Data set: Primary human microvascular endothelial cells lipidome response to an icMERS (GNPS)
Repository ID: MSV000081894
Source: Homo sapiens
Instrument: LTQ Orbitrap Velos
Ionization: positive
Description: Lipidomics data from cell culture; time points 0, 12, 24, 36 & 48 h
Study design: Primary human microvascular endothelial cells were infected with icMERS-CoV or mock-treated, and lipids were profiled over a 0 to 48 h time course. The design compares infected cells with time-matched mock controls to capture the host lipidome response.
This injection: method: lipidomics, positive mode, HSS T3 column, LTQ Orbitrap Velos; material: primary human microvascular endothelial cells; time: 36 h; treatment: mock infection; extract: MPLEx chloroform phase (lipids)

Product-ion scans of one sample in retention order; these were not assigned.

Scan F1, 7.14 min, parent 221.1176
| m/z | rel. int. |
|---|---|
| 221.1178 | 100 |
| 165.0551 | 30 |
| 179.1071 | 19 |
| 149.0600 | 12 |
| 193.1227 | 11 |
| 203.1072 | 9 |
| 193.0865 | 9 |
| 137.0601 | 7 |
| 175.1122 | 4 |
| 99.0440 | 2 |
| 151.1121 | 2 |
| 151.0755 | 2 |
| 163.1121 | 1 |
| 203.1798 | 1 |
| 135.0807 | 1 |
| 149.0968 | 1 |
| 177.0913 | 1 |
| 165.0919 | 1 |

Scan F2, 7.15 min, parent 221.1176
| m/z | rel. int. |
|---|---|
| 165.0538 | 100 |
| 203.1134 | 81 |
| 149.0595 | 22 |
| 193.1473 | 17 |
| 179.1230 | 16 |
| 163.1239 | 16 |
| 99.0384 | 14 |
| 161.1689 | 8 |
| 177.2154 | 7 |
| 175.1570 | 6 |
| 151.1511 | 4 |
| 133.1481 | 4 |
| 119.0964 | 3 |
| 123.0696 | 3 |
| 147.1725 | 3 |
| 121.1383 | 3 |
| 109.1266 | 2 |
| 135.0776 | 2 |

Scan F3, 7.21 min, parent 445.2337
| m/z | rel. int. |
|---|---|
| 427.3721 | 100 |
| 429.1815 | 86 |
| 343.0689 | 64 |
| 377.3334 | 63 |
| 428.4213 | 59 |
| 387.3580 | 57 |
| 299.2502 | 40 |
| 239.2002 | 36 |
| 215.1388 | 36 |
| 413.3589 | 35 |
| 325.2190 | 34 |
| 382.2590 | 32 |
| 376.3853 | 26 |
| 183.2161 | 25 |
| 335.0304 | 24 |
| 373.4623 | 24 |
| 322.2534 | 16 |
| 311.8562 | 16 |

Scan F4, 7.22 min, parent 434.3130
| m/z | rel. int. |
|---|---|
| 376.3510 | 100 |
| 389.2444 | 84 |
| 388.1860 | 29 |
| 416.2760 | 23 |
| 417.3027 | 18 |
| 350.2568 | 11 |
| 399.2463 | 9 |
| 371.2789 | 8 |
| 279.1653 | 4 |
| 387.3488 | 4 |
| 392.3924 | 4 |
| 329.1022 | 3 |
| 347.0443 | 3 |
| 123.1535 | 3 |
| 334.3293 | 3 |
| 426.1047 | 3 |
| 233.2028 | 2 |
| 202.2286 | 2 |

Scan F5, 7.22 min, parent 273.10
| m/z | rel. int. |
|---|---|
| 213.0411 | 100 |
| 203.0721 | 13 |
| 255.1626 | 10 |
| 215.1307 | 3 |
| 256.2050 | 2 |
| 245.2214 | 2 |
| 151.1665 | 2 |

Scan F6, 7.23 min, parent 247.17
| m/z | rel. int. |
|---|---|
| 247.1696 | 100 |
| 191.1072 | 19 |
| 177.0915 | 16 |
| 229.1593 | 12 |
| 201.1281 | 9 |
| 149.0600 | 8 |
| 189.1279 | 4 |
| 149.0965 | 3 |
| 219.1384 | 3 |
| 135.0808 | 3 |
| 163.1122 | 3 |
| 229.1231 | 3 |
| 203.1437 | 3 |
| 125.0963 | 3 |
| 173.0966 | 3 |
| 175.1121 | 2 |
| 187.1123 | 2 |
| 125.0599 | 2 |

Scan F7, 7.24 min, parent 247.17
| m/z | rel. int. |
|---|---|
| 229.2022 | 100 |
| 191.1328 | 77 |
| 177.1051 | 36 |
| 201.1490 | 19 |
| 219.1837 | 19 |
| 189.1660 | 19 |
| 149.1639 | 16 |
| 125.0539 | 15 |
| 203.1482 | 12 |
| 205.2445 | 8 |
| 163.1231 | 6 |
| 135.1044 | 6 |
| 173.2263 | 5 |
| 175.1295 | 5 |
| 187.2084 | 4 |
| 124.1502 | 3 |
| 151.1590 | 2 |
| 230.1759 | 2 |

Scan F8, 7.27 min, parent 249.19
| m/z | rel. int. |
|---|---|
| 231.1515 | 100 |
| 127.1018 | 46 |
| 203.1720 | 12 |
| 149.0937 | 9 |
| 175.1726 | 9 |
| 193.1603 | 8 |
| 179.1292 | 8 |
| 191.1253 | 7 |
| 189.1570 | 7 |
| 135.0875 | 6 |
| 221.2028 | 4 |
| 207.2435 | 4 |
| 161.1729 | 4 |
| 213.1870 | 3 |
| 113.0898 | 3 |
| 177.1919 | 3 |
| 123.1189 | 3 |
| 217.1618 | 2 |

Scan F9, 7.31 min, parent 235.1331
| m/z | rel. int. |
|---|---|
| 113.0599 | 100 |
| 217.1229 | 29 |
| 235.1336 | 19 |
| 167.0707 | 18 |
| 149.0600 | 16 |
| 189.1279 | 16 |
| 179.0707 | 10 |
| 95.0491 | 10 |
| 161.0965 | 7 |
| 175.1121 | 6 |
| 135.0808 | 5 |
| 165.0913 | 5 |
| 189.0916 | 5 |
| 147.0808 | 4 |
| 179.1070 | 4 |
| 151.0756 | 4 |
| 123.0807 | 3 |
| 217.1596 | 3 |

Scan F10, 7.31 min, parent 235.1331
| m/z | rel. int. |
|---|---|
| 113.0386 | 100 |
| 217.1302 | 45 |
| 167.0815 | 39 |
| 179.1158 | 9 |
| 135.0743 | 8 |
| 189.1336 | 6 |
| 175.1997 | 5 |
| 151.1309 | 4 |
| 149.1376 | 4 |
| 165.1028 | 3 |
| 161.1208 | 2 |
| 177.2164 | 2 |
| 193.1924 | 2 |
| 207.2101 | 2 |

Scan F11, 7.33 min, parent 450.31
| m/z | rel. int. |
|---|---|
| 377.2639 | 100 |
| 392.2550 | 46 |
| 376.2603 | 35 |
| 366.2035 | 18 |
| 374.2441 | 12 |
| 282.1451 | 11 |
| 308.1962 | 10 |
| 250.1451 | 10 |
| 140.1431 | 6 |
| 348.2260 | 4 |
| 109.0673 | 3 |
| 137.0967 | 3 |
| 99.0437 | 3 |
| 289.8471 | 3 |
| 209.7670 | 3 |
| 308.0403 | 3 |
| 127.1053 | 3 |
| 432.9909 | 3 |

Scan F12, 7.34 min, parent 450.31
| m/z | rel. int. |
|---|---|
| 433.2842 | 100 |
| 377.2904 | 99 |
| 392.2210 | 87 |
| 376.2830 | 51 |
| 366.2864 | 30 |
| 432.4107 | 26 |
| 369.2675 | 12 |
| 405.1886 | 8 |
| 374.2900 | 8 |
| 414.3272 | 7 |
| 415.3578 | 6 |
| 123.0950 | 6 |
| 387.3279 | 6 |
| 393.0254 | 5 |
| 431.5042 | 5 |
| 441.3949 | 4 |
| 320.2823 | 4 |
| 380.2762 | 4 |

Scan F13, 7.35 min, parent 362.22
| m/z | rel. int. |
|---|---|
| 247.1673 | 100 |
| 292.2026 | 66 |
| 344.2342 | 39 |
| 248.1708 | 31 |
| 278.0643 | 23 |
| 291.1929 | 19 |
| 279.0476 | 16 |
| 306.1815 | 16 |
| 288.1722 | 14 |
| 279.1704 | 10 |
| 315.2305 | 9 |
| 209.1289 | 8 |
| 320.1987 | 8 |
| 278.1865 | 7 |
| 288.0493 | 6 |
| 316.0820 | 5 |
| 99.0438 | 5 |
| 109.1010 | 4 |

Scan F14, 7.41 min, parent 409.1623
| m/z | rel. int. |
|---|---|
| 391.3239 | 100 |
| 309.2268 | 74 |
| 392.2897 | 61 |
| 308.2649 | 57 |
| 390.3452 | 41 |
| 349.2924 | 15 |
| 373.3173 | 15 |
| 338.2938 | 13 |
| 363.3703 | 12 |
| 333.3334 | 12 |
| 351.3079 | 11 |
| 335.3498 | 11 |
| 394.3749 | 10 |
| 221.1194 | 10 |
| 292.2917 | 9 |
| 364.3572 | 9 |
| 123.1092 | 9 |
| 210.2690 | 8 |

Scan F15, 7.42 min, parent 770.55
| m/z | rel. int. |
|---|---|
| 395.3277 | 100 |
| 394.3612 | 77 |
| 753.5313 | 66 |
| 752.3895 | 61 |
| 710.7075 | 47 |
| 434.1141 | 36 |
| 740.7710 | 33 |
| 392.4146 | 30 |
| 734.4488 | 30 |
| 646.5302 | 28 |
| 725.5832 | 28 |
| 582.6108 | 27 |
| 435.3676 | 26 |
| 641.7218 | 26 |
| 735.6832 | 25 |
| 740.0172 | 25 |
| 755.0293 | 24 |
| 717.5231 | 22 |

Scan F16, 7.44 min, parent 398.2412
| m/z | rel. int. |
|---|---|
| 380.3209 | 100 |
| 283.0670 | 60 |
| 381.2667 | 58 |
| 327.2180 | 30 |
| 284.2147 | 22 |
| 363.3311 | 22 |
| 335.2457 | 19 |
| 353.3116 | 18 |
| 379.3390 | 15 |
| 351.2946 | 11 |
| 352.2180 | 11 |
| 340.2275 | 10 |
| 328.2305 | 9 |
| 88.1129 | 8 |
| 362.0888 | 7 |
| 337.4143 | 7 |
| 297.2738 | 7 |
| 326.3030 | 6 |

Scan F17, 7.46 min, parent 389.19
| m/z | rel. int. |
|---|---|
| 105.0699 | 100 |
| 106.0732 | 61 |
| 107.0764 | 15 |
| 342.2794 | 7 |

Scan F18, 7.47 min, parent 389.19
| m/z | rel. int. |
|---|---|
| 105.0684 | 100 |
| 106.0785 | 57 |
| 283.1025 | 32 |
| 282.1270 | 19 |
| 265.0752 | 16 |
| 107.0554 | 16 |
| 127.0271 | 14 |
| 371.2909 | 13 |
| 264.0751 | 9 |
| 119.0408 | 9 |
| 267.1431 | 8 |
| 333.2053 | 8 |
| 128.0748 | 7 |
| 281.1273 | 6 |
| 129.0420 | 6 |
| 97.0249 | 4 |
| 145.0968 | 4 |
| 266.1155 | 4 |

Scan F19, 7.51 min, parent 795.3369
| m/z | rel. int. |
|---|---|
| 735.4726 | 100 |
| 409.1375 | 72 |
| 778.4904 | 46 |

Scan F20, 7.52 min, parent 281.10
| m/z | rel. int. |
|---|---|
| 263.1960 | 100 |
| 245.2099 | 23 |
| 119.0481 | 22 |
| 207.1732 | 19 |
| 137.1570 | 13 |
| 145.1666 | 12 |
| 205.2353 | 10 |
| 127.1129 | 10 |
| 206.1746 | 8 |
| 123.1470 | 7 |
| 235.2445 | 6 |
| 215.1245 | 6 |
| 221.2043 | 5 |
| 151.0930 | 5 |
| 225.1494 | 5 |
| 165.1758 | 5 |
| 181.1693 | 4 |
| 195.0659 | 4 |

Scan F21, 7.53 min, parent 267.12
| m/z | rel. int. |
|---|---|
| 98.9842 | 100 |
| 121.0650 | 15 |
| 155.0471 | 15 |
| 119.0494 | 14 |
| 211.1096 | 5 |
| 169.0864 | 5 |
| 249.1862 | 5 |
| 129.0549 | 4 |
| 109.1014 | 3 |
| 123.0807 | 3 |
| 111.0444 | 3 |
| 113.0598 | 3 |
| 209.1908 | 3 |
| 121.1015 | 3 |
| 149.0598 | 3 |
| 191.1805 | 2 |
| 225.1289 | 2 |
| 95.0855 | 2 |

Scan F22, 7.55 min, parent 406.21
| m/z | rel. int. |
|---|---|
| 389.1841 | 100 |
| 388.3148 | 93 |
| 304.1943 | 69 |
| 322.2590 | 24 |
| 306.1763 | 23 |
| 387.2660 | 9 |
| 227.1645 | 5 |
| 378.3726 | 5 |
| 305.2117 | 5 |
| 361.2113 | 5 |
| 335.2895 | 5 |
| 308.2730 | 4 |
| 360.3198 | 4 |
| 329.0371 | 3 |
| 371.2282 | 3 |
| 346.3150 | 3 |
| 303.1945 | 3 |
| 139.1591 | 3 |

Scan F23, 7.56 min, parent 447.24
| m/z | rel. int. |
|---|---|
| 391.1084 | 100 |
| 353.1882 | 48 |
| 91.0541 | 35 |
| 335.0452 | 11 |
| 165.0318 | 11 |
| 105.0335 | 8 |
| 149.0237 | 6 |
| 259.0120 | 5 |
| 241.0615 | 5 |
| 297.1271 | 4 |
| 289.1052 | 4 |
| 181.0247 | 4 |
| 140.1429 | 3 |
| 149.0604 | 2 |
| 121.0648 | 2 |

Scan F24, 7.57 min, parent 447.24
| m/z | rel. int. |
|---|---|
| 391.1644 | 100 |
| 429.3931 | 35 |
| 289.2347 | 31 |
| 141.1689 | 25 |
| 430.3676 | 18 |
| 307.2961 | 15 |
| 353.2385 | 14 |
| 388.3175 | 13 |
| 341.1452 | 11 |
| 389.2890 | 10 |
| 387.2845 | 9 |
| 431.2963 | 8 |
| 233.0809 | 7 |
| 438.5171 | 6 |
| 181.1931 | 5 |
| 401.2974 | 5 |
| 391.9859 | 5 |
| 371.3098 | 5 |

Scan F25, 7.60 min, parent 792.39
| m/z | rel. int. |
|---|---|
| 607.6526 | 100 |
| 606.7667 | 17 |
| 605.6801 | 16 |
| 775.5625 | 7 |
| 774.8833 | 6 |
| 651.6956 | 6 |
| 417.3627 | 5 |
| 757.6835 | 5 |
| 227.1586 | 4 |
| 762.5370 | 4 |
| 672.3234 | 3 |
| 784.8894 | 3 |
| 756.5475 | 3 |
| 732.7100 | 2 |
| 415.3817 | 2 |
| 636.5906 | 2 |
| 531.4421 | 2 |

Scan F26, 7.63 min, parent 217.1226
| m/z | rel. int. |
|---|---|
| 199.1335 | 100 |
| 189.0635 | 93 |
| 173.0876 | 48 |
| 161.0994 | 39 |
| 95.1311 | 33 |
| 176.0655 | 16 |
| 135.0691 | 15 |
| 147.1519 | 13 |
| 133.1638 | 11 |
| 155.1946 | 9 |
| 156.1640 | 7 |
| 119.1458 | 6 |
| 200.1249 | 6 |
| 123.1658 | 5 |
| 157.1018 | 5 |
| 137.1234 | 5 |
| 109.0968 | 4 |
| 146.1787 | 4 |

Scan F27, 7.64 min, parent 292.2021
| m/z | rel. int. |
|---|---|
| 275.1511 | 100 |
| 209.1416 | 50 |
| 257.2693 | 18 |
| 210.1888 | 16 |
| 233.1930 | 14 |
| 235.1944 | 11 |
| 123.0732 | 10 |
| 149.0679 | 8 |
| 219.1590 | 8 |
| 237.0852 | 7 |
| 247.1959 | 6 |
| 239.1226 | 6 |
| 147.1618 | 6 |
| 181.2347 | 5 |
| 276.2133 | 4 |
| 251.1751 | 4 |
| 191.1726 | 4 |
| 231.2354 | 3 |

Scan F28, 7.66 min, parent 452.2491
| m/z | rel. int. |
|---|---|
| 434.3443 | 100 |
| 435.3796 | 93 |
| 113.0175 | 50 |
| 99.0749 | 37 |
| 394.3394 | 32 |
| 123.1528 | 28 |
| 417.3869 | 23 |
| 407.3685 | 22 |
| 433.3401 | 21 |
| 381.3667 | 20 |
| 392.3773 | 20 |
| 111.0622 | 15 |
| 377.3623 | 15 |
| 157.1355 | 14 |
| 351.2518 | 14 |
| 115.0840 | 13 |
| 243.2557 | 12 |
| 416.4054 | 12 |

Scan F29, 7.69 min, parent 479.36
| m/z | rel. int. |
|---|---|
| 392.2175 | 100 |
| 102.1234 | 24 |
| 461.3257 | 11 |
| 423.0955 | 8 |
| 421.1802 | 8 |
| 462.3824 | 5 |
| 377.2854 | 3 |
| 419.3120 | 3 |
| 392.9258 | 3 |
| 376.2385 | 2 |
| 443.2948 | 2 |
| 367.3871 | 2 |
| 460.2471 | 2 |

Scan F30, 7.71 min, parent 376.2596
| m/z | rel. int. |
|---|---|
| 293.1964 | 100 |
| 302.2231 | 55 |
| 358.3690 | 48 |
| 209.2449 | 12 |
| 359.3466 | 9 |
| 294.1424 | 7 |
| 210.1414 | 4 |
| 326.8130 | 3 |
| 275.2445 | 3 |

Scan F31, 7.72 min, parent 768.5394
| m/z | rel. int. |
|---|---|
| 393.3762 | 100 |
| 392.2278 | 61 |
| 751.6461 | 57 |
| 376.3683 | 36 |
| 750.9648 | 16 |
| 467.5011 | 15 |
| 375.3422 | 14 |
| 629.5924 | 7 |
| 374.2670 | 7 |
| 606.7864 | 6 |
| 377.2940 | 6 |
| 458.4414 | 6 |
| 707.6741 | 6 |
| 559.4433 | 6 |
| 721.4048 | 5 |
| 710.5404 | 5 |
| 627.4612 | 5 |
| 733.8478 | 5 |

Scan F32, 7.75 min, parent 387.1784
| m/z | rel. int. |
|---|---|
| 105.0699 | 100 |
| 331.1313 | 76 |
| 175.0159 | 28 |
| 275.0685 | 14 |
| 231.0786 | 10 |
| 101.0597 | 2 |
| 119.0492 | 2 |
| 227.0471 | 2 |

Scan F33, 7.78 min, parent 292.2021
| m/z | rel. int. |
|---|---|
| 209.1697 | 100 |
| 275.2542 | 68 |
| 274.2285 | 67 |
| 210.1955 | 36 |
| 236.1886 | 21 |
| 221.2166 | 15 |
| 218.1966 | 13 |
| 235.1872 | 13 |
| 273.1997 | 11 |
| 219.2040 | 11 |
| 131.1283 | 11 |
| 170.0893 | 9 |
| 256.2160 | 6 |
| 180.2056 | 6 |
| 246.1963 | 6 |
| 264.1057 | 6 |
| 232.2171 | 5 |
| 150.0901 | 5 |

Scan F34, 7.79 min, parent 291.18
| m/z | rel. int. |
|---|---|
| 273.2239 | 100 |
| 235.0947 | 71 |
| 221.1446 | 27 |
| 169.1073 | 26 |
| 149.0555 | 20 |
| 179.0622 | 20 |
| 245.2685 | 13 |
| 233.2416 | 12 |
| 151.1195 | 12 |
| 231.1589 | 11 |
| 263.1748 | 10 |
| 255.2634 | 9 |
| 163.1070 | 8 |
| 217.1546 | 7 |
| 249.1919 | 7 |
| 274.2509 | 6 |
| 209.2210 | 5 |
| 189.1062 | 5 |

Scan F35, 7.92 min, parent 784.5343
| m/z | rel. int. |
|---|---|
| 409.3005 | 100 |
| 755.0967 | 69 |
| 767.6337 | 63 |
| 766.4758 | 46 |
| 754.4205 | 43 |
| 746.7514 | 36 |
| 639.1345 | 34 |
| 740.4696 | 29 |
| 599.6072 | 26 |
| 408.3366 | 25 |
| 652.3730 | 23 |
| 483.2968 | 21 |
| 392.2866 | 21 |
| 753.5085 | 20 |
| 757.5746 | 20 |
| 440.3268 | 19 |
| 665.3779 | 19 |
| 749.3186 | 17 |

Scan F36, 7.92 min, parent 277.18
| m/z | rel. int. |
|---|---|
| 277.1802 | 100 |
| 221.1178 | 44 |
| 165.0551 | 6 |
| 149.0601 | 5 |
| 259.1701 | 2 |
| 193.1226 | 2 |
| 155.1073 | 1 |
| 149.0235 | 1 |
| 203.1074 | 1 |
| 135.0808 | 1 |
| 189.0911 | 1 |

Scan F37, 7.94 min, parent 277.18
| m/z | rel. int. |
|---|---|
| 259.1652 | 100 |
| 221.1322 | 60 |
| 155.0944 | 22 |
| 149.0819 | 14 |
| 137.1275 | 7 |
| 249.1563 | 7 |
| 231.2697 | 7 |
| 203.1014 | 6 |
| 217.1884 | 6 |
| 165.0890 | 5 |
| 219.2017 | 5 |
| 193.1426 | 5 |
| 109.1361 | 3 |
| 241.2842 | 3 |
| 189.1159 | 3 |
| 177.1652 | 3 |
| 235.1065 | 3 |
| 151.1839 | 3 |

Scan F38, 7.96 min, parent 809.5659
| m/z | rel. int. |
|---|---|
| 434.3167 | 100 |
| 792.4724 | 69 |
| 780.1639 | 61 |
| 791.5346 | 60 |
| 376.1962 | 46 |
| 416.2269 | 41 |
| 433.6621 | 41 |
| 723.4261 | 28 |
| 749.5124 | 28 |
| 711.7139 | 27 |
| 775.7756 | 27 |
| 751.7825 | 19 |
| 750.9308 | 19 |
| 773.8701 | 18 |
| 779.3530 | 18 |
| 625.8480 | 17 |
| 398.2200 | 17 |
| 559.4366 | 17 |

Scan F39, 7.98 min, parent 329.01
| m/z | rel. int. |
|---|---|
| 252.9435 | 100 |
| 250.9978 | 50 |
| 174.9453 | 12 |
| 176.9949 | 6 |
| 311.1912 | 5 |
| 310.1794 | 3 |
| 255.1330 | 2 |

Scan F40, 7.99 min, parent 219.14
| m/z | rel. int. |
|---|---|
| 201.2201 | 100 |
| 191.1443 | 44 |
| 149.1479 | 42 |
| 192.2204 | 26 |
| 163.1611 | 25 |
| 135.1660 | 21 |
| 175.2009 | 19 |
| 177.2115 | 18 |
| 173.2105 | 17 |
| 57.0639 | 11 |
| 159.2061 | 10 |
| 136.0612 | 4 |
| 178.0638 | 4 |
| 107.1401 | 4 |
| 137.1309 | 4 |
| 113.1425 | 3 |
| 95.1126 | 3 |
| 99.1242 | 2 |

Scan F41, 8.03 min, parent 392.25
| m/z | rel. int. |
|---|---|
| 308.1975 | 100 |
| 374.2447 | 50 |
| 392.2550 | 49 |
| 207.1133 | 3 |

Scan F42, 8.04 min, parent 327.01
| m/z | rel. int. |
|---|---|
| 98.9841 | 100 |
| 174.9925 | 43 |
| 205.0864 | 16 |
| 309.1494 | 10 |
| 251.0008 | 7 |
| 149.0599 | 4 |

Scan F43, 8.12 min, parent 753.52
| m/z | rel. int. |
|---|---|
| 377.3011 | 100 |
| 376.3190 | 59 |
| 378.2828 | 58 |
| 736.5952 | 43 |
| 735.6027 | 12 |
| 693.6469 | 3 |

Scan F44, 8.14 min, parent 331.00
| m/z | rel. int. |
|---|---|
| 252.9852 | 100 |
| 254.9932 | 55 |
| 313.2396 | 15 |
| 176.9878 | 14 |
| 175.0181 | 10 |
| 275.0262 | 6 |
| 116.1545 | 5 |
| 314.2526 | 3 |
| 231.0286 | 3 |
| 285.1908 | 3 |
| 312.3457 | 2 |
| 295.2655 | 2 |

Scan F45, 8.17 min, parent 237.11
| m/z | rel. int. |
|---|---|
| 219.1490 | 100 |
| 121.0326 | 22 |
| 179.1524 | 18 |
| 119.1577 | 13 |
| 209.1215 | 11 |
| 177.1923 | 10 |
| 167.1887 | 10 |
| 181.0699 | 10 |
| 123.1204 | 8 |
| 193.1129 | 7 |
| 201.1428 | 7 |
| 161.1604 | 5 |
| 109.0639 | 5 |
| 151.1764 | 5 |
| 137.1656 | 5 |
| 153.1521 | 5 |
| 195.2282 | 4 |
| 135.1653 | 4 |

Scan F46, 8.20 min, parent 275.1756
| m/z | rel. int. |
|---|---|
| 219.1487 | 100 |
| 257.1589 | 30 |
| 153.1390 | 13 |
| 149.1271 | 10 |
| 218.2209 | 7 |
| 215.2650 | 6 |
| 229.1675 | 6 |
| 258.1756 | 6 |
| 247.2664 | 5 |
| 233.2885 | 4 |
| 169.1711 | 4 |
| 217.1761 | 3 |
| 163.2132 | 3 |
| 191.1803 | 3 |
| 201.1254 | 2 |
| 189.2106 | 2 |
| 203.1912 | 2 |
| 205.0667 | 2 |

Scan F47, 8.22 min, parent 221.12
| m/z | rel. int. |
|---|---|
| 165.0793 | 100 |
| 203.1440 | 65 |
| 193.1795 | 11 |
| 179.1998 | 10 |
| 163.1342 | 7 |
| 161.2009 | 4 |
| 175.0562 | 4 |
| 149.1913 | 4 |
| 177.1150 | 3 |
| 133.1300 | 3 |
| 123.1588 | 3 |
| 135.1669 | 3 |

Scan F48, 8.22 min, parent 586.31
| m/z | rel. int. |
|---|---|
| 569.2908 | 100 |
| 135.0808 | 54 |
| 285.1490 | 35 |
| 325.1803 | 35 |
| 419.2225 | 10 |
| 133.0651 | 9 |
| 173.0966 | 7 |
| 191.1069 | 4 |
| 199.1698 | 3 |
| 216.1238 | 3 |

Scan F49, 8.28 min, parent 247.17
| m/z | rel. int. |
|---|---|
| 247.1698 | 100 |
| 191.1073 | 22 |
| 177.0916 | 16 |
| 229.1595 | 11 |
| 201.1282 | 11 |
| 149.0601 | 5 |
| 219.1385 | 5 |
| 163.1123 | 4 |
| 189.1281 | 3 |
| 149.0966 | 3 |
| 125.0964 | 3 |
| 135.0808 | 3 |
| 229.1229 | 3 |
| 175.1123 | 3 |
| 203.1438 | 2 |
| 173.0967 | 2 |
| 187.1121 | 2 |
| 163.0756 | 2 |

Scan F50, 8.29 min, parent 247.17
| m/z | rel. int. |
|---|---|
| 229.1510 | 100 |
| 191.1149 | 100 |
| 177.1049 | 47 |
| 201.0738 | 25 |
| 219.1414 | 21 |
| 149.1203 | 15 |
| 203.1364 | 13 |
| 125.1169 | 8 |
| 173.1014 | 8 |
| 175.1265 | 8 |
| 135.0699 | 7 |
| 187.2175 | 7 |
| 163.1617 | 7 |
| 124.0702 | 3 |
| 205.1815 | 3 |
| 161.1688 | 3 |
| 151.1359 | 2 |

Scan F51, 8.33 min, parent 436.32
| m/z | rel. int. |
|---|---|
| 377.2631 | 100 |
| 376.2619 | 26 |
| 248.2122 | 21 |
| 102.0916 | 12 |
| 202.1066 | 11 |
| 378.2659 | 10 |
| 352.1917 | 9 |
| 203.1109 | 9 |
| 289.2439 | 6 |
| 302.1818 | 6 |
| 240.1968 | 5 |
| 335.7255 | 5 |
| 195.8676 | 5 |
| 97.0948 | 5 |
| 306.0249 | 5 |
| 245.7321 | 5 |
| 158.1287 | 4 |
| 254.8156 | 4 |

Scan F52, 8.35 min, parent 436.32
| m/z | rel. int. |
|---|---|
| 377.3210 | 100 |
| 391.2645 | 74 |
| 418.2761 | 69 |
| 419.3318 | 45 |
| 376.3017 | 36 |
| 378.3758 | 16 |
| 248.1400 | 16 |
| 349.3111 | 14 |
| 390.3339 | 10 |
| 427.9808 | 9 |
| 373.3214 | 9 |
| 401.3328 | 8 |
| 392.3631 | 8 |
| 248.7901 | 7 |
| 379.3483 | 6 |
| 281.3097 | 6 |
| 123.1070 | 6 |
| 306.0860 | 6 |

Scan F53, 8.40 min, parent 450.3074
| m/z | rel. int. |
|---|---|
| 392.2554 | 100 |
| 308.1979 | 70 |
| 377.2634 | 48 |
| 374.2439 | 45 |
| 376.2592 | 25 |
| 209.1180 | 22 |
| 99.0439 | 7 |
| 113.0609 | 7 |
| 274.1374 | 4 |
| 129.0570 | 4 |
| 139.9075 | 4 |
| 179.1078 | 4 |
| 356.4379 | 4 |

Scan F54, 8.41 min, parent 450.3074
| m/z | rel. int. |
|---|---|
| 392.2734 | 100 |
| 433.2646 | 34 |
| 376.2824 | 31 |
| 432.3936 | 22 |
| 377.2831 | 20 |
| 405.2039 | 7 |
| 392.8969 | 4 |
| 391.4112 | 3 |
| 387.3063 | 3 |
| 431.4384 | 3 |
| 394.0790 | 3 |
| 415.4079 | 3 |
| 406.1223 | 2 |
| 337.3920 | 2 |
| 123.0999 | 2 |

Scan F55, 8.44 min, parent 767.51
| m/z | rel. int. |
|---|---|
| 392.1940 | 100 |
| 737.1644 | 26 |
| 750.6315 | 18 |
| 376.3007 | 13 |
| 374.3480 | 13 |
| 749.5189 | 10 |
| 648.5829 | 7 |
| 758.7515 | 6 |
| 709.5062 | 3 |
| 330.9727 | 3 |
| 649.4042 | 3 |
| 308.1265 | 2 |

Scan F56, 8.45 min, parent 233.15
| m/z | rel. int. |
|---|---|
| 215.1357 | 100 |
| 135.0563 | 52 |
| 149.0654 | 41 |
| 163.0995 | 37 |
| 205.1939 | 27 |
| 177.1108 | 27 |
| 191.1759 | 21 |
| 187.1820 | 13 |
| 175.1457 | 10 |
| 189.2401 | 8 |
| 173.1473 | 7 |
| 161.1587 | 6 |
| 123.1236 | 5 |
| 137.1133 | 5 |
| 95.1160 | 3 |
| 215.9553 | 2 |
| 165.1268 | 2 |

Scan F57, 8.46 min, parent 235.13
| m/z | rel. int. |
|---|---|
| 217.1229 | 100 |
| 235.1335 | 93 |
| 179.0709 | 36 |
| 189.1280 | 26 |
| 149.0601 | 18 |
| 113.0600 | 7 |
| 95.0492 | 5 |
| 189.0914 | 5 |
| 165.0915 | 5 |
| 151.0759 | 4 |
| 135.0809 | 4 |
| 123.0807 | 4 |
| 161.0967 | 3 |
| 175.1122 | 3 |
| 147.0810 | 2 |
| 163.1123 | 2 |
| 179.1069 | 2 |

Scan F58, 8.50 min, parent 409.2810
| m/z | rel. int. |
|---|---|
| 391.3421 | 100 |
| 392.3109 | 97 |
| 349.1462 | 19 |
| 363.3564 | 15 |
| 373.3339 | 13 |
| 394.4102 | 13 |
| 335.3551 | 13 |
| 351.3076 | 12 |
| 297.3203 | 11 |
| 309.2548 | 10 |
| 279.2513 | 10 |
| 390.2939 | 9 |
| 327.2640 | 8 |
| 251.2727 | 7 |
| 336.2944 | 7 |
| 293.2614 | 7 |
| 364.2984 | 6 |
| 321.2634 | 6 |

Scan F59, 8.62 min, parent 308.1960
| m/z | rel. int. |
|---|---|
| 308.1976 | 100 |
| 207.1134 | 79 |
| 224.1398 | 52 |
| 290.1874 | 6 |
| 102.0914 | 6 |
| 291.1709 | 3 |
| 225.1243 | 2 |
| 123.0554 | 2 |

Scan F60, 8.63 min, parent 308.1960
| m/z | rel. int. |
|---|---|
| 207.1311 | 100 |
| 224.1128 | 43 |
| 290.2266 | 24 |
| 291.2248 | 24 |
| 225.0636 | 10 |
| 289.3247 | 3 |
| 272.1432 | 3 |

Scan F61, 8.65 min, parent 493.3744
| m/z | rel. int. |
|---|---|
| 392.3040 | 100 |
| 102.1018 | 70 |
| 475.3455 | 33 |
| 476.3095 | 13 |
| 433.3886 | 12 |
| 381.3152 | 9 |
| 448.2661 | 9 |
| 435.2447 | 6 |
| 375.1715 | 6 |
| 380.3418 | 4 |
| 419.4568 | 4 |
| 457.2640 | 4 |
| 393.3658 | 4 |
| 461.2398 | 4 |
| 391.3242 | 4 |
| 377.3404 | 3 |
| 325.1413 | 3 |
| 394.3755 | 3 |

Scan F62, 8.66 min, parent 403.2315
| m/z | rel. int. |
|---|---|
| 329.1320 | 100 |
| 385.2013 | 12 |
| 361.3233 | 10 |
| 273.1640 | 8 |
| 386.3139 | 5 |
| 333.2689 | 5 |
| 269.1835 | 2 |

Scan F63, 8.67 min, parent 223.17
| m/z | rel. int. |
|---|---|
| 223.1698 | 100 |
| 153.0915 | 3 |
| 139.0757 | 3 |
| 167.1070 | 2 |
| 205.1598 | 1 |
| 165.1276 | 1 |
| 137.0596 | 1 |
| 166.0584 | 1 |
| 205.1230 | 1 |
| 181.1589 | 1 |
| 109.1017 | 1 |
| 194.1265 | 1 |

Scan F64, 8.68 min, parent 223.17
| m/z | rel. int. |
|---|---|
| 205.1797 | 100 |
| 165.1879 | 20 |
| 167.0217 | 19 |
| 177.1561 | 16 |
| 187.1569 | 12 |
| 149.1315 | 10 |
| 195.0633 | 10 |
| 123.1239 | 10 |
| 153.1533 | 8 |
| 163.2004 | 8 |
| 139.1557 | 8 |
| 161.1320 | 4 |
| 125.1575 | 3 |
| 207.1215 | 3 |
| 95.1090 | 2 |
| 151.1272 | 2 |

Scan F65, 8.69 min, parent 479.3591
| m/z | rel. int. |
|---|---|
| 392.2551 | 100 |
| 308.1976 | 73 |
| 374.2448 | 45 |
| 102.1278 | 24 |
| 423.1333 | 14 |
| 103.1309 | 10 |
| 193.0632 | 9 |
| 179.0470 | 6 |
| 163.0518 | 4 |
| 367.2673 | 4 |
| 210.1861 | 3 |
| 359.4454 | 2 |
| 466.0915 | 2 |
| 129.0601 | 2 |
| 224.9357 | 2 |
| 95.0571 | 2 |

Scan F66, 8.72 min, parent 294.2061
| m/z | rel. int. |
|---|---|
| 277.1779 | 100 |
| 221.1538 | 98 |

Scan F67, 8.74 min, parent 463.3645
| m/z | rel. int. |
|---|---|
| 376.3113 | 100 |
| 445.2710 | 28 |
| 446.2551 | 17 |
| 407.2790 | 11 |
| 418.3942 | 5 |
| 405.3816 | 5 |
| 375.3831 | 5 |
| 427.4453 | 4 |
| 334.8169 | 4 |
| 417.4642 | 4 |
| 250.2940 | 3 |
| 403.3297 | 3 |
| 351.2762 | 3 |
| 454.9423 | 2 |
| 387.3725 | 2 |
| 413.9575 | 2 |

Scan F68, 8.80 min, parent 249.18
| m/z | rel. int. |
|---|---|
| 231.1976 | 100 |
| 175.1723 | 15 |
| 193.1745 | 15 |
| 179.2303 | 12 |
| 203.1826 | 10 |
| 149.1351 | 10 |
| 135.1593 | 10 |
| 191.1514 | 9 |
| 189.1707 | 8 |
| 161.1096 | 5 |
| 217.1827 | 5 |
| 207.2196 | 5 |
| 163.2017 | 5 |
| 221.1698 | 4 |
| 123.1246 | 3 |
| 151.1266 | 3 |
| 205.2470 | 3 |
| 177.1982 | 3 |

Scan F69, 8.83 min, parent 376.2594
| m/z | rel. int. |
|---|---|
| 293.1859 | 100 |
| 358.2841 | 90 |
| 302.1496 | 58 |
| 359.2564 | 25 |
| 292.3442 | 15 |
| 318.3758 | 7 |
| 291.2184 | 6 |
| 241.0899 | 6 |
| 168.8385 | 6 |
| 294.2472 | 5 |
| 209.1730 | 5 |
| 357.3156 | 5 |
| 208.1737 | 5 |
| 276.1325 | 4 |
| 157.1731 | 4 |
| 340.2256 | 3 |
| 210.2133 | 3 |
| 203.2435 | 3 |

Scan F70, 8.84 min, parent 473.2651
| m/z | rel. int. |
|---|---|
| 464.7150 | 100 |
| 455.4449 | 19 |
| 408.7395 | 16 |
| 456.4120 | 15 |
| 387.1864 | 12 |
| 372.2937 | 11 |
| 465.3393 | 10 |
| 360.3258 | 8 |
| 415.2831 | 8 |
| 361.2798 | 8 |
| 283.1864 | 7 |
| 371.3943 | 7 |
| 454.6977 | 6 |
| 397.2139 | 6 |
| 417.1511 | 5 |
| 425.3122 | 5 |
| 413.1847 | 5 |
| 428.3466 | 5 |

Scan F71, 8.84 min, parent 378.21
| m/z | rel. int. |
|---|---|
| 360.2851 | 100 |
| 266.2402 | 72 |
| 308.3120 | 45 |
| 361.1889 | 27 |
| 248.1131 | 26 |
| 115.0616 | 26 |
| 113.0933 | 25 |
| 294.2271 | 21 |
| 99.1337 | 18 |
| 97.0270 | 17 |
| 123.1183 | 16 |
| 302.8751 | 15 |
| 141.1521 | 14 |
| 295.1440 | 13 |
| 239.2380 | 13 |
| 108.9754 | 12 |
| 359.3392 | 10 |
| 95.1042 | 10 |

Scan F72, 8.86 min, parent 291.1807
| m/z | rel. int. |
|---|---|
| 273.1405 | 100 |
| 235.0915 | 72 |
| 169.0815 | 34 |
| 221.2323 | 33 |
| 179.0129 | 27 |
| 149.0766 | 18 |
| 245.1561 | 13 |
| 151.1884 | 13 |
| 123.0947 | 8 |
| 255.2800 | 8 |
| 163.2035 | 8 |
| 231.1296 | 7 |
| 109.1171 | 7 |
| 217.0696 | 6 |
| 234.2584 | 6 |
| 263.2971 | 6 |
| 207.1482 | 5 |
| 233.1814 | 5 |

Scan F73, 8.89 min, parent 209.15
| m/z | rel. int. |
|---|---|
| 191.1086 | 100 |
| 149.0446 | 42 |
| 167.0547 | 27 |
| 153.0742 | 17 |
| 109.1281 | 10 |
| 121.1343 | 7 |
| 151.1635 | 7 |
| 181.1820 | 6 |

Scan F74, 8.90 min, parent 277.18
| m/z | rel. int. |
|---|---|
| 277.1803 | 100 |
| 221.1177 | 59 |
| 149.0600 | 21 |
| 109.1013 | 15 |
| 259.1697 | 11 |
| 217.1593 | 8 |
| 155.1070 | 8 |
| 165.0550 | 7 |
| 137.0965 | 6 |
| 215.1436 | 4 |
| 93.0698 | 3 |
| 165.0916 | 3 |
| 135.0808 | 3 |
| 193.1226 | 3 |
| 189.1275 | 3 |
| 233.1912 | 2 |
| 127.1119 | 2 |
| 219.1381 | 1 |
